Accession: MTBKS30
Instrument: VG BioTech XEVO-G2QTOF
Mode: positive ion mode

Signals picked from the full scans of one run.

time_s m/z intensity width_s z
722 128.109 1.7e2 3 -
722 385.197 1.4e2 3 -
722 391.286 1.4e2 4 -
723 573.411 4.8e2 7 -
723 617.436 4.4e2 8 -
723 838.576 4.2e2 7 -
723 837.551 3.3e2 3 -
723 728.590 2.8e2 9 -
723 860.659 1.6e2 4 -
723 794.546 5.7e2 9 -
723 124.085 3.4e2 12 -
723 349.173 3.1e2 4 1
723 240.158 1.4e2 4 -
723 574.427 1.3e2 2 -
723 729.604 1.2e2 4 -
724 705.500 4.7e2 5 -
724 529.389 4.1e2 6 1
724 607.290 3.3e2 15 -
724 365.172 3.3e2 3 -
724 882.597 3.3e2 5 -
724 596.520 2.2e2 3 -
724 809.527 1.6e2 4 -
724 617.458 3.0e2 4 -
724 565.155 3.0e2 6 -
724 608.300 2.7e2 4 -
724 103.132 1.5e2 8 -
724 505.313 1.5e2 6 -
724 427.157 1.2e2 6 -
725 485.364 4.3e2 2 -
725 128.106 2.8e2 7 -
725 618.439 2.7e2 6 -
725 617.420 2.1e2 9 -
725 926.611 2.1e2 5 -
725 548.341 2.0e2 4 -
725 969.617 1.7e2 7 -
725 339.346 1.4e2 8 -
725 441.339 2.3e2 3 -
725 351.201 2.1e2 6 -
725 235.179 2.1e2 6 -
725 277.103 1.8e2 4 -
725 530.385 1.6e2 6 -
725 122.922 1.3e2 6 -
725 284.326 1.2e2 6 -
727 354.410 4.5e2 9 -
727 353.208 2.3e2 4 -
727 102.074 2.0e2 7 -
727 383.183 1.9e2 5 -
727 191.959 1.7e2 6 -
727 111.090 1.7e2 17 -
727 242.279 1.5e2 4 -
727 254.143 1.3e2 5 -
727 122.926 1.2e2 7 -
727 114.090 1.2e2 5 -
727 367.190 4.0e2 24 -
727 202.183 1.6e2 6 -
728 485.354 1.9e2 2 -
728 138.090 1.6e2 9 -
728 189.957 1.2e2 7 -
729 236.141 1.9e2 6 -
729 427.359 1.2e2 4 -
729 142.124 3.7e2 11 -
729 428.382 2.2e2 4 -
729 363.163 1.7e2 5 -
730 231.095 2.7e2 5 -
730 661.462 1.8e2 2 -
730 142.096 1.6e2 6 -
730 881.628 1.4e2 5 -
730 191.955 1.3e2 4 -
730 813.470 1.8e2 4 -
731 279.092 1.6e2 3 -
731 881.586 1.5e2 4 -
731 441.261 1.5e2 6 -
731 60.046 1.2e2 9 -
731 240.159 1.8e2 8 -
731 467.341 1.7e2 5 -
731 617.436 1.5e2 3 -
731 399.203 1.3e2 9 -
732 615.503 3.4e2 4 1
732 233.081 2.4e2 10 -
732 128.109 2.2e2 13 -
732 184.984 1.4e2 3 -
732 351.192 3.6e2 6 -
732 615.493 2.1e2 7 -
732 336.199 2.1e2 10 -
732 189.965 1.2e2 7 -
733 354.413 4.3e2 8 -
733 112.090 2.6e2 6 -
733 795.567 1.7e2 7 -
733 608.283 1.7e2 10 -
733 472.440 1.7e2 7 -
734 749.422 2.9e2 6 -
734 747.415 2.8e2 9 -
734 709.393 2.6e2 5 -
734 794.591 2.0e2 10 -
734 381.172 1.9e2 5 -
734 817.538 1.8e2 6 -
735 242.288 2.5e2 6 -
735 231.102 1.9e2 4 -
735 795.588 1.7e2 7 -
735 136.022 1.3e2 5 -
736 525.227 4.4e2 9 -
736 363.154 2.9e2 11 -
736 246.115 1.2e2 5 -
737 790.497 5.3e2 7 1
737 191.962 1.9e2 13 -
737 748.411 1.3e2 6 -
738 275.126 1.9e2 7 -
738 796.586 1.4e2 3 -
738 365.167 2.6e2 5 -
738 284.332 2.1e2 7 -
738 247.115 1.6e2 3 -
738 750.419 1.2e2 6 -
739 111.019 2.2e2 14 -
739 365.152 1.6e2 3 -
739 413.167 1.3e2 3 -
739 282.218 1.3e2 5 -
739 765.509 1.3e2 7 -
739 234.962 5.8e2 12 -
739 349.182 4.5e2 17 -
739 171.148 4.5e2 25 -
739 124.087 3.9e2 12 -
739 236.145 2.2e2 4 -
739 607.292 2.1e2 9 -
739 103.956 1.8e2 17 -
739 122.926 1.6e2 4 -
740 565.140 2.4e2 12 -
740 207.158 3.7e2 6 -
740 525.217 3.7e2 8 -
740 645.243 1.3e2 9 -
741 233.078 3.2e2 4 -
741 354.422 1.6e2 7 -
741 525.226 3.1e2 4 -
741 170.093 2.0e2 5 -
741 122.923 1.6e2 4 -
741 331.146 1.6e2 6 -
741 363.148 1.5e2 4 -
742 354.405 3.5e2 10 -
742 184.985 1.6e2 6 -
742 277.105 1.2e2 7 -
744 367.189 3.4e2 12 -
744 236.142 2.1e2 5 -
744 273.166 2.0e2 8 -
744 381.172 1.8e2 8 -
744 429.247 1.6e2 8 -
744 351.178 1.5e2 6 -
744 367.200 1.5e2 5 -
744 565.154 2.8e2 6 -
744 526.223 1.3e2 5 -
745 142.118 3.8e2 2 -
745 182.190 3.1e2 4 -
745 111.092 1.9e2 7 -
745 351.193 4.8e2 9 -
745 112.087 4.2e2 2 -
745 233.074 1.9e2 5 -
745 275.129 1.6e2 5 -
746 349.174 4.2e2 14 -
746 234.969 4.0e2 2 -
746 430.380 2.6e2 4 -
746 379.153 1.3e2 4 -
746 365.147 1.2e2 7 -
747 363.159 4.2e2 4 -
747 607.302 1.9e2 3 -
747 429.239 1.9e2 4 -
747 187.129 1.7e2 4 -
747 136.019 1.6e2 10 -
747 279.096 1.5e2 8 -
747 138.089 2.4e2 3 -
747 136.024 2.2e2 3 -
747 122.925 1.8e2 9 -
747 236.959 3.3e2 27 -
747 233.079 2.7e2 6 -
748 207.158 4.1e2 8 -
748 537.170 3.7e2 6 -
748 234.959 3.5e2 7 -
748 366.376 2.5e2 2 -
748 365.159 2.5e2 6 -
748 338.343 1.6e2 4 -
748 731.138 1.2e2 16 -
748 367.189 3.9e2 5 -
748 124.088 3.4e2 9 -
748 538.163 1.8e2 6 -
748 383.178 1.8e2 7 -
748 598.635 1.6e2 6 -
748 114.092 1.2e2 3 -
749 349.180 4.4e2 7 1
749 235.180 2.1e2 5 -
749 607.281 2.1e2 8 -
749 202.176 1.2e2 8 -
750 335.197 4.4e2 14 -
750 365.170 4.0e2 10 -
750 338.338 2.0e2 8 -
750 189.959 1.6e2 7 -
750 149.022 1.6e2 11 -
750 569.363 2.6e2 6 1
750 129.065 2.5e2 4 -
750 381.166 2.5e2 4 -
750 142.097 1.5e2 10 -
752 560.093 2.3e2 6 -
753 365.178 2.4e2 5 -
753 110.019 1.2e2 6 -
753 351.187 3.5e2 9 -
753 369.202 2.1e2 4 -
753 565.155 1.9e2 6 -
753 607.292 1.8e2 9 -
753 116.107 1.7e2 16 -
753 284.330 1.6e2 9 -
753 337.208 1.6e2 6 -
753 331.150 1.5e2 10 -
753 561.088 1.3e2 4 -
753 566.155 1.2e2 4 -
753 233.075 2.3e2 2 -
753 184.987 1.8e2 9 -
754 103.954 2.5e2 3 -
754 363.156 2.4e2 6 -
754 112.019 2.2e2 5 -
754 182.985 1.4e2 4 -
755 353.208 2.7e2 16 -
755 275.124 1.7e2 4 -
755 191.961 1.6e2 7 -
755 202.182 1.6e2 7 -
755 86.081 1.4e2 11 -
755 340.361 1.2e2 4 -
755 355.415 1.2e2 5 -
755 367.183 3.9e2 3 -
755 182.189 3.7e2 6 -
755 240.162 2.6e2 3 -
755 277.988 1.8e2 11 -
755 429.232 1.4e2 9 -
756 525.234 3.2e2 15 -
756 236.145 3.0e2 8 -
756 236.963 5.7e2 34 -
756 429.240 2.3e2 5 -
756 242.284 2.0e2 3 -
756 200.162 1.2e2 3 -
756 105.953 1.2e2 5 -
757 112.087 5.5e2 9 -
757 224.165 4.5e2 10 -
757 231.099 3.8e2 11 -
757 559.085 2.2e2 6 -
757 273.169 2.0e2 14 -
757 121.061 1.7e2 3 -
757 317.132 1.4e2 11 -
757 234.965 5.1e2 18 -
757 254.156 4.7e2 6 -
757 536.179 1.8e2 4 -
757 100.073 1.7e2 2 -
757 158.155 1.6e2 6 -
757 381.168 1.3e2 3 -
758 170.095 2.6e2 5 -
758 309.224 1.6e2 4 -
759 103.131 3.2e2 6 -
759 353.200 2.3e2 5 -
759 121.068 1.2e2 6 -
761 111.095 1.6e2 7 -
761 413.173 2.2e2 8 -
761 170.097 1.5e2 6 -
761 441.263 1.2e2 8 -
761 234.961 5.4e2 6 -
761 349.175 5.0e2 5 -
761 231.101 2.5e2 5 -
761 189.054 1.7e2 4 -
762 367.182 2.0e2 2 -
762 128.106 4.5e2 8 -
762 818.526 2.6e2 5 -
762 129.066 2.3e2 4 -
762 233.078 2.0e2 7 -
762 338.343 1.4e2 3 -
763 124.085 3.9e2 12 -
763 153.135 2.8e2 4 -
763 566.152 1.3e2 4 -
763 351.196 4.2e2 5 -
763 233.075 2.6e2 4 -
763 363.151 2.4e2 7 -
763 383.183 2.4e2 5 -
763 565.158 2.1e2 3 -
763 399.197 1.6e2 9 -
763 347.185 1.5e2 3 -
763 231.094 1.3e2 2 -
763 100.075 1.2e2 4 -
763 381.155 1.2e2 3 -
764 102.074 1.7e2 3 -
764 124.087 4.2e2 15 -
764 353.210 3.0e2 2 -
764 351.183 1.4e2 7 -
764 191.959 1.4e2 7 -
764 290.141 1.2e2 5 -
765 207.155 2.4e2 4 -
765 236.964 4.5e2 6 -
766 102.091 2.2e2 4 -
766 614.484 3.1e2 6 -
769 148.060 5.6e2 4 -
769 132.531 4.8e2 5 -
769 163.037 4.3e2 4 -
769 91.007 3.7e2 5 -
769 182.023 2.7e2 4 -
769 136.061 1.7e2 6 -
770 137.963 2.9e2 7 -
770 169.085 1.4e2 7 -
770 138.979 2.2e2 3 -
770 100.510 2.0e2 6 -
770 763.129 1.9e2 3 -
770 92.504 1.7e2 4 -
771 302.896 2.2e2 2 -
771 286.906 1.9e2 5 -
771 224.986 2.3e2 5 -
771 179.991 2.2e2 3 -
771 150.989 1.6e2 6 -
772 125.965 3.5e2 2 -
772 330.897 1.9e2 3 -
772 124.957 1.9e2 6 -
772 166.981 1.5e2 6 -
772 89.009 1.5e2 3 -
772 130.492 1.4e2 4 -
772 149.987 4.9e2 5 -
772 143.041 3.6e2 5 -
772 108.960 2.4e2 3 -
772 166.957 1.5e2 3 -
772 200.971 1.4e2 5 -
772 199.029 1.4e2 4 -
772 130.970 1.3e2 4 -
772 527.184 1.2e2 2 -
773 143.039 4.6e2 4 -
773 154.991 3.6e2 6 -
774 176.953 4.5e2 1 -
774 127.973 1.6e2 3 -
774 193.004 1.5e2 5 -
774 284.911 4.8e2 5 -
774 202.953 2.2e2 2 -
774 129.997 1.3e2 2 -
774 258.889 2.8e2 5 -
774 190.961 1.9e2 2 -
774 243.879 1.4e2 2 -
774 168.999 1.2e2 2 -
775 229.933 2.5e2 2 -
775 286.905 1.5e2 4 -
775 354.844 3.3e2 2 -
775 253.911 2.9e2 3 -
775 356.838 2.2e2 2 -
775 257.920 1.8e2 2 -
775 201.939 1.5e2 4 -
775 201.977 3.4e2 1 -
775 356.849 2.1e2 3 -
775 151.985 1.5e2 2 -
775 190.958 2.3e2 3 -
775 302.870 1.4e2 4 -
776 258.885 2.1e2 5 -
776 255.923 2.0e2 3 -
776 109.522 1.2e2 6 -
776 254.918 5.3e2 4 -
776 160.982 3.7e2 4 -
776 113.018 3.1e2 2 -
776 140.951 3.0e2 3 -
776 111.986 1.8e2 3 -
776 153.959 1.5e2 6 -
776 250.914 1.5e2 3 -
776 166.983 1.4e2 5 -
777 111.521 4.2e2 5 -
777 149.990 4.1e2 4 -
777 242.882 2.1e2 7 -
777 137.963 1.6e2 4 -
777 149.928 1.6e2 6 -
777 167.981 1.6e2 4 -
777 180.990 1.4e2 3 -
777 174.950 1.2e2 4 -
778 282.905 4.7e2 5 -
778 202.950 3.2e2 3 -
778 178.985 2.1e2 7 -
778 137.986 1.9e2 3 -
778 106.088 1.8e2 2 -
778 142.989 1.7e2 3 -
778 102.035 1.4e2 4 -
778 102.013 3.1e2 15 -
778 147.931 2.1e2 7 -
778 159.964 1.3e2 3 -
779 141.979 3.0e2 2 -
779 239.888 1.8e2 6 -
779 153.012 1.4e2 5 -
780 144.982 5.1e2 8 -
780 113.017 2.7e2 8 -
780 125.961 2.0e2 11 -
780 140.992 1.9e2 6 -
780 111.984 2.2e2 8 -
780 156.969 1.8e2 3 -
781 169.963 3.6e2 8 -
781 193.926 2.5e2 9 -
781 90.006 1.3e2 8 -
781 98.511 3.8e2 17 -
781 115.963 2.6e2 16 -
781 180.987 2.2e2 7 -
781 141.982 1.8e2 10 -
781 109.020 1.6e2 14 -
782 171.995 4.9e2 6 -
782 109.023 3.1e2 5 -
782 111.967 1.5e2 6 -
782 88.509 1.3e2 12 -
782 112.520 1.3e2 10 -
783 154.969 4.3e2 6 -
783 137.987 1.8e2 10 -
783 131.929 1.2e2 7 -
784 186.979 3.0e2 13 -
